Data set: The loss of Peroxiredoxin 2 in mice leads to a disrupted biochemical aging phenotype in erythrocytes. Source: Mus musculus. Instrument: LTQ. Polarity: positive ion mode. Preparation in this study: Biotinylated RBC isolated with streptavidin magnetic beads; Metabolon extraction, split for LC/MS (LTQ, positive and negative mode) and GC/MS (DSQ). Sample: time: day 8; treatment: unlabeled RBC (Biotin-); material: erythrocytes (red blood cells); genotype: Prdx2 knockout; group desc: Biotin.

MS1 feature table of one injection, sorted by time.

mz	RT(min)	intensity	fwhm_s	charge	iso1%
224.1	1.00	1.9e4	3	-	-
391.0	1.00	1.5e4	22	-	-
411.1	1.00	8.6e3	2	-	-
133.1	1.00	3.1e4	2	-	-
218.1	1.00	2.3e4	4	-	-
120.2	1.00	1.1e4	21	-	-
484.3	1.01	6.0e4	4	1	31
186.0	1.03	5.3e4	10	-	-
130.1	1.03	4.8e4	2	-	-
527.9	1.03	7.6e3	7	-	-
242.1	1.05	9.2e3	3	-	-
409.1	1.05	8.8e3	2	1	33
407.1	1.05	3.6e4	2	-	-
164.0	1.05	1.9e4	5	-	-
605.9	1.05	7.9e3	3	-	-
229.2	1.08	1.8e4	3	-	-
535.2	1.08	1.6e4	2	1	34
268.0	1.08	1.0e4	5	-	-
260.1	1.08	9.1e3	5	-	-
192.0	1.09	3.0e4	3	-	-
229.9	1.09	2.6e4	3	-	-
563.8	1.09	2.4e4	2	-	-
357.0	1.09	1.2e4	2	-	-
275.9	1.09	1.2e4	2	-	-
208.1	1.09	1.1e4	3	-	-
359.0	1.09	1.0e4	2	-	-
320.0	1.09	8.1e3	2	-	-
357.9	1.09	7.6e3	2	-	-
256.1	1.10	4.2e4	2	1	21
158.2	1.10	2.4e4	2	-	-
385.9	1.10	1.0e4	2	-	-
370.1	1.10	2.4e4	3	-	-
226.2	1.10	2.2e4	2	-	-
490.9	1.10	9.1e3	3	1	45
398.9	1.10	8.6e3	2	-	-
108.1	1.11	4.3e4	2	-	-
279.9	1.11	3.2e4	2	-	-
234.0	1.11	2.5e4	5	-	-
247.1	1.11	2.5e4	2	-	-
222.0	1.11	1.9e4	2	-	-
109.1	1.11	1.6e4	3	-	-
281.0	1.11	1.3e4	2	-	-
329.6	1.11	1.3e4	2	-	-
228.1	1.12	1.8e4	3	-	-
321.2	1.12	1.3e4	2	-	-
296.1	1.12	1.3e4	2	-	-
175.1	1.12	3.6e4	2	-	-
191.1	1.12	2.2e4	3	-	-
253.2	1.12	2.1e4	2	-	-
286.8	1.12	2.0e4	2	-	-
297.0	1.12	1.2e4	2	-	-
322.2	1.12	1.2e4	3	-	-
579.0	1.12	1.2e4	3	-	-
243.3	1.12	1.1e4	3	-	-
242.1	1.12	1.0e4	3	-	-
327.0	1.12	9.8e3	2	-	-
430.9	1.12	9.7e3	2	-	-
579.5	1.13	2.5e4	2	-	-
360.1	1.13	1.8e4	2	-	-
489.3	1.13	1.7e4	2	-	-
259.1	1.13	1.5e4	2	-	-
606.4	1.13	1.3e4	2	-	-
546.8	1.14	2.0e4	2	-	-
301.9	1.14	1.9e4	2	-	-
301.0	1.14	1.9e4	2	-	-
518.8	1.14	7.7e3	2	-	-
743.9	1.14	2.2e4	2	-	-
290.2	1.15	2.6e4	4	-	-
341.1	1.16	7.3e3	2	1	33
251.1	1.16	5.1e4	2	1	20
276.2	1.16	1.2e4	3	-	-
292.2	1.17	2.4e4	3	-	-
668.0	1.17	1.1e4	3	1	41
443.6	1.18	4.7e4	2	1	25
259.0	1.18	1.9e4	2	-	-
962.7	1.18	1.2e4	2	-	-
289.0	1.18	1.1e4	3	-	-
392.9	1.18	9.0e3	3	-	-
273.1	1.18	8.6e3	5	-	-
442.9	1.18	8.3e3	2	-	-
734.9	1.18	8.2e3	3	-	-
346.1	1.19	7.3e3	5	-	-
223.0	1.20	2.5e4	10	-	-
330.0	1.20	2.5e4	4	1	26
224.0	1.20	2.1e4	10	-	-
149.1	1.21	4.3e4	19	-	-
115.1	1.21	3.0e4	17	-	-
143.1	1.21	2.8e4	10	-	-
744.0	1.21	1.8e4	3	1	46
364.1	1.21	1.6e4	3	1	23
526.9	1.21	1.6e4	10	-	-
214.1	1.21	1.4e4	19	-	-
106.2	1.21	1.2e4	6	-	-
236.1	1.21	1.1e4	7	-	-
429.1	1.21	1.1e4	3	-	-
111.1	1.21	9.9e3	11	-	-
392.2	1.21	9.4e3	5	-	-
227.1	1.21	1.0e4	11	-	-
140.1	1.22	2.1e4	6	-	-
218.1	1.22	1.6e4	13	-	-
136.1	1.23	1.8e4	10	-	-
110.2	1.23	1.1e4	12	-	-
209.2	1.23	2.5e4	14	-	-
179.0	1.23	1.4e4	9	-	-
349.0	1.24	4.5e4	3	1	17
686.0	1.24	1.2e4	2	1	38
412.1	1.24	1.1e4	4	-	-
329.2	1.24	8.7e3	16	-	-
369.3	1.25	1.1e4	5	-	-
104.2	1.25	3.1e4	19	-	-
128.2	1.25	2.6e4	9	-	-
144.1	1.25	2.4e4	10	-	-
383.1	1.25	1.9e4	2	1	30
133.1	1.25	1.7e4	11	-	-
193.0	1.25	1.6e4	7	-	-
113.2	1.25	1.5e4	10	-	-
246.1	1.25	1.3e4	10	-	-
247.1	1.26	2.4e4	4	-	-
201.1	1.26	1.7e4	11	-	-
280.0	1.26	1.0e4	8	-	-
225.1	1.26	1.0e4	12	-	-
382.1	1.26	9.9e3	2	-	-
323.4	1.26	8.6e3	7	-	-
344.1	1.27	3.6e4	2	1	19
291.1	1.27	2.1e4	3	-	-
242.2	1.27	1.2e4	7	-	-
352.1	1.27	8.2e3	2	-	-
167.0	1.28	3.3e4	10	-	-
160.1	1.28	2.5e4	3	-	-
366.1	1.28	1.3e4	2	1	35
226.1	1.28	1.0e4	6	-	-
332.1	1.28	8.7e3	3	-	-
233.2	1.29	1.4e4	6	-	-
222.0	1.29	1.0e4	10	-	-
277.1	1.29	7.4e3	4	-	-
145.1	1.30	6.7e4	5	-	-
241.2	1.30	6.2e4	15	-	-
235.0	1.30	2.6e4	3	-	-
101.2	1.30	1.6e4	20	-	-
276.1	1.30	1.4e4	3	-	-
206.1	1.30	1.4e4	9	-	-
256.1	1.30	9.6e3	11	-	-
195.9	1.30	5.7e4	8	-	-
470.1	1.30	5.2e4	2	1	21
138.3	1.30	4.7e4	4	-	-
172.1	1.30	1.9e4	11	-	-
228.1	1.30	1.0e4	8	-	-
237.1	1.30	9.9e3	3	-	-
297.2	1.30	8.6e3	4	-	-
252.0	1.30	8.5e3	3	-	-
258.1	1.30	8.0e3	6	-	-
238.0	1.30	7.4e3	4	-	-
152.1	1.31	5.7e4	11	-	-
278.4	1.31	4.0e4	2	-	-
556.1	1.31	3.4e4	2	1	22
164.0	1.31	2.5e4	10	-	-
161.1	1.31	2.1e4	18	-	-
281.0	1.31	1.1e4	2	-	-
261.0	1.31	8.2e3	2	-	-
330.9	1.31	7.3e3	3	-	-
234.0	1.32	3.1e4	11	-	-
259.0	1.32	2.7e4	2	-	-
219.1	1.32	1.5e4	6	-	-
260.0	1.32	1.4e4	3	-	-
274.1	1.32	9.5e3	4	-	-
281.9	1.32	7.4e3	2	-	-
424.1	1.32	7.0e4	3	1	23
190.1	1.32	2.0e4	7	-	-
423.2	1.32	1.0e4	3	-	-
116.1	1.33	2.5e4	19	-	-
122.2	1.33	1.3e4	9	-	-
315.1	1.33	1.1e4	2	-	-
231.1	1.33	1.1e4	11	-	-
112.1	1.33	1.0e4	8	-	-
385.1	1.33	9.5e3	2	-	-
198.1	1.34	4.4e4	5	-	-
262.1	1.34	3.4e4	2	-	-
292.1	1.34	1.8e4	2	-	-
340.3	1.34	2.3e4	2	-	-
333.4	1.34	1.9e4	2	-	-
365.9	1.34	1.8e4	2	-	-
326.2	1.34	1.4e4	2	-	-
463.9	1.34	1.3e4	2	-	-
397.0	1.34	1.0e4	5	-	-
269.1	1.34	9.6e3	5	-	-
366.9	1.34	8.6e3	2	-	-
610.7	1.34	7.8e3	2	-	-
921.9	1.35	6.6e4	1	-	-
355.1	1.35	4.4e4	1	-	-
336.3	1.35	3.4e4	2	-	-
245.1	1.35	2.4e4	2	-	-
797.8	1.35	2.0e4	2	-	-
641.9	1.35	1.7e4	2	-	-
319.2	1.35	1.1e4	2	-	-
387.7	1.35	9.8e3	2	-	-
407.7	1.35	9.3e3	2	-	-
414.0	1.35	7.7e3	3	-	-
318.1	1.35	7.4e3	3	-	-
336.7	1.36	3.4e4	2	-	-
639.6	1.36	3.4e4	1	-	-
320.1	1.36	3.1e4	2	1	23
428.9	1.36	3.0e4	2	-	-
399.9	1.36	2.6e4	2	1	30
240.2	1.36	2.4e4	2	-	-
359.8	1.36	1.9e4	2	-	-
635.2	1.36	1.6e4	3	-	-
289.9	1.36	1.3e4	2	-	-
334.1	1.36	1.2e4	2	-	-
672.1	1.36	1.1e4	3	-	-
401.5	1.36	1.1e4	4	-	-
632.1	1.36	1.1e4	2	-	-
335.0	1.36	8.8e3	4	-	-
408.3	1.36	8.4e3	3	-	-
386.0	1.36	8.0e3	4	-	-
327.3	1.36	7.8e3	4	-	-
359.2	1.36	3.7e4	3	-	-
666.0	1.36	1.7e4	3	-	-
314.1	1.36	1.7e4	4	-	-
717.1	1.36	1.2e4	2	-	-
200.1	1.37	1.8e4	19	-	-
288.1	1.37	1.1e4	3	-	-
247.1	1.38	1.2e4	3	-	-
266.1	1.39	9.5e3	3	-	-
344.1	1.39	8.3e3	2	-	-
388.2	1.39	4.8e4	2	-	-
262.1	1.39	4.5e4	2	1	19
216.2	1.39	1.5e4	9	-	-
775.2	1.39	1.4e4	1	1	38
428.1	1.39	1.1e4	12	-	-
249.1	1.39	9.2e3	3	-	-
164.1	1.40	5.9e4	3	-	-
343.0	1.40	7.5e3	3	-	-
242.2	1.41	1.4e4	8	-	-
260.0	1.41	1.1e4	8	-	-
244.1	1.41	1.0e4	7	-	-
250.0	1.41	9.9e3	3	-	-
482.1	1.41	7.4e3	3	1	44
226.1	1.42	1.5e4	4	-	-
276.1	1.42	1.5e4	2	-	-
328.1	1.42	1.1e4	5	-	-
166.1	1.42	3.6e4	9	-	-
366.2	1.43	2.1e4	2	-	-
288.0	1.43	1.3e4	3	-	-
176.1	1.44	3.3e4	3	-	-
194.0	1.44	1.5e4	9	-	-
231.1	1.44	9.6e3	7	-	-
295.1	1.44	9.3e3	21	-	-
268.1	1.45	2.1e4	2	-	-
526.9	1.45	8.6e3	8	-	-
222.0	1.46	1.0e4	8	-	-
152.1	1.47	5.8e4	9	-	-
121.1	1.47	4.0e4	7	-	-
234.0	1.47	3.7e4	9	-	-
178.1	1.48	2.8e4	20	-	-
237.1	1.48	8.7e3	13	-	-
380.1	1.49	9.0e3	4	1	37
368.1	1.50	1.4e4	3	-	-
285.0	1.50	1.3e4	3	-	-
447.0	1.50	1.2e4	2	-	-
291.1	1.50	8.9e3	2	-	-
444.8	1.50	8.8e3	3	-	-
384.3	1.50	8.7e3	3	-	-
369.1	1.50	7.8e3	4	-	-
525.0	1.50	7.3e3	2	-	-
157.1	1.51	4.9e4	2	-	-
590.0	1.51	3.8e4	2	-	-
364.2	1.51	2.7e4	3	-	-
281.0	1.51	2.7e4	4	-	-
412.9	1.51	2.4e4	3	1	11
366.2	1.51	2.1e4	2	-	-
332.1	1.51	2.0e4	2	-	-
236.2	1.51	1.7e4	3	-	-
353.2	1.51	1.6e4	2	-	-
365.1	1.51	1.5e4	2	-	-
382.4	1.51	1.1e4	3	-	-
265.9	1.51	6.8e4	1	1	20
315.0	1.51	1.3e4	3	-	-
302.8	1.51	1.3e4	2	-	-
401.0	1.51	9.3e3	2	-	-
371.0	1.51	7.7e3	4	-	-
528.9	1.52	2.4e4	3	-	-
375.1	1.55	7.7e3	3	-	-
261.1	1.56	1.3e4	2	-	-
125.1	1.56	1.3e4	30	-	-
266.0	1.56	1.0e4	2	-	-
526.9	1.56	7.6e3	14	-	-
189.1	1.57	3.4e4	2	-	-
122.2	1.57	1.5e4	19	-	-
466.1	1.57	1.5e4	4	1	35
354.2	1.58	1.6e4	2	-	-
394.4	1.59	1.3e4	4	-	-
278.2	1.59	1.0e4	2	-	-
290.1	1.60	7.9e3	2	-	-
204.1	1.61	2.7e4	20	-	-
120.2	1.62	1.4e4	31	-	-
411.3	1.62	7.4e3	3	-	-
259.1	1.62	7.4e3	13	-	-
295.8	1.63	1.4e4	8	-	-
221.0	1.63	9.9e3	3	-	-
323.2	1.64	4.4e4	2	-	-
645.1	1.64	3.8e4	2	1	33
336.9	1.65	4.8e4	2	1	17
187.1	1.65	6.1e4	2	-	-
165.0	1.65	2.7e4	42	-	-
302.2	1.65	1.8e4	2	-	-
352.1	1.66	1.5e4	2	1	24
350.1	1.66	1.1e4	3	-	-
476.3	1.67	8.9e3	2	1	27
173.0	1.68	3.3e4	20	-	-
209.1	1.68	2.1e4	15	-	-
142.1	1.68	1.8e4	3	-	-
110.2	1.68	9.3e3	3	-	-
148.1	1.68	5.3e4	6	-	-
128.2	1.68	2.4e4	15	-	-
116.1	1.68	1.7e4	20	-	-
101.2	1.68	1.7e4	38	-	-
540.3	1.68	1.4e4	3	1	24
154.1	1.69	1.2e4	33	-	-
540.0	1.69	1.0e4	4	1	33
257.1	1.69	9.3e3	18	-	-
134.2	1.70	3.0e4	9	-	-
351.0	1.70	2.1e4	6	-	-
117.1	1.71	2.4e4	9	-	-
290.0	1.73	1.0e4	2	-	-
281.1	1.73	9.0e3	3	-	-
240.1	1.73	2.2e4	2	-	-
367.2	1.74	7.9e3	2	1	40
491.1	1.75	2.8e4	2	1	20
267.1	1.76	1.2e4	3	-	-
249.0	1.77	9.9e3	3	-	-
228.1	1.77	9.6e3	12	-	-
376.6	1.77	7.3e3	3	1	22
283.1	1.79	8.4e3	25	-	-
232.1	1.79	5.3e4	2	-	-
278.3	1.80	1.7e4	17	-	-
375.8	1.80	7.9e3	4	-	-
419.2	1.81	1.3e4	2	1	30
375.5	1.81	9.6e3	6	-	-
211.0	1.82	1.8e4	21	-	-
105.1	1.82	1.7e4	20	-	-
434.1	1.82	9.2e3	2	1	21
121.1	1.83	5.4e4	19	-	-
185.1	1.83	5.4e4	3	-	-
295.3	1.83	1.5e4	4	-	-
214.1	1.83	1.5e4	11	-	-
222.0	1.84	1.3e4	20	-	-
126.1	1.84	4.0e4	2	-	-
302.2	1.84	3.6e4	2	1	23
329.2	1.84	1.3e4	10	-	-
286.1	1.84	1.2e4	4	-	-
305.0	1.85	1.5e4	2	-	-
447.1	1.85	1.1e4	2	-	-
567.3	1.85	1.1e4	2	-	-
318.1	1.85	8.7e3	5	-	-
369.1	1.85	8.6e3	2	-	-
108.1	1.85	7.4e3	3	-	-
568.0	1.86	2.9e4	2	1	15
274.1	1.86	2.4e4	2	1	27
319.0	1.86	1.8e4	2	1	24
282.2	1.86	1.4e4	2	-	-
368.3	1.86	1.2e4	2	-	-
275.9	1.86	1.1e4	2	-	-
341.8	1.86	1.1e4	3	-	-
380.1	1.86	1.0e4	1	-	-
451.9	1.86	9.0e3	2	-	-
285.1	1.86	8.8e3	2	-	-
297.9	1.86	8.8e3	2	-	-
328.2	1.86	7.8e3	4	-	-
466.3	1.86	7.4e3	3	1	28
336.1	1.87	1.7e4	2	-	-
446.0	1.87	1.4e4	3	-	-
243.2	1.87	1.2e4	2	-	-
332.0	1.87	1.2e4	2	-	-
445.0	1.87	9.8e3	2	-	-
266.0	1.87	7.7e3	5	-	-
307.2	1.87	8.3e3	4	-	-
247.1	1.88	5.7e4	2	1	24
339.0	1.88	1.0e4	2	-	-
225.1	1.89	1.5e4	5	-	-
419.1	1.90	3.2e4	2	1	25
394.4	1.90	1.9e4	5	-	-
392.1	1.91	1.0e4	2	-	-
491.1	1.91	9.4e3	2	1	19
469.1	1.92	1.6e4	2	1	35
475.1	1.94	9.1e3	2	1	34
211.1	1.95	2.3e4	5	-	-
195.1	1.96	6.7e4	28	-	-
436.1	1.96	6.3e4	2	1	19
259.9	1.96	1.2e4	18	-	-
217.1	1.98	4.4e4	17	-	-
240.1	1.98	2.4e4	2	-	-
245.1	1.98	1.9e4	2	-	-
246.0	1.98	1.3e4	32	-	-
122.2	1.98	1.0e4	20	-	-
342.1	1.98	7.7e3	2	-	-
209.0	1.99	2.9e4	2	-	-
194.1	2.00	2.2e4	42	-	-
316.2	2.03	6.3e4	2	1	22
276.2	2.03	3.8e4	2	1	20
419.1	2.03	1.2e4	3	-	-
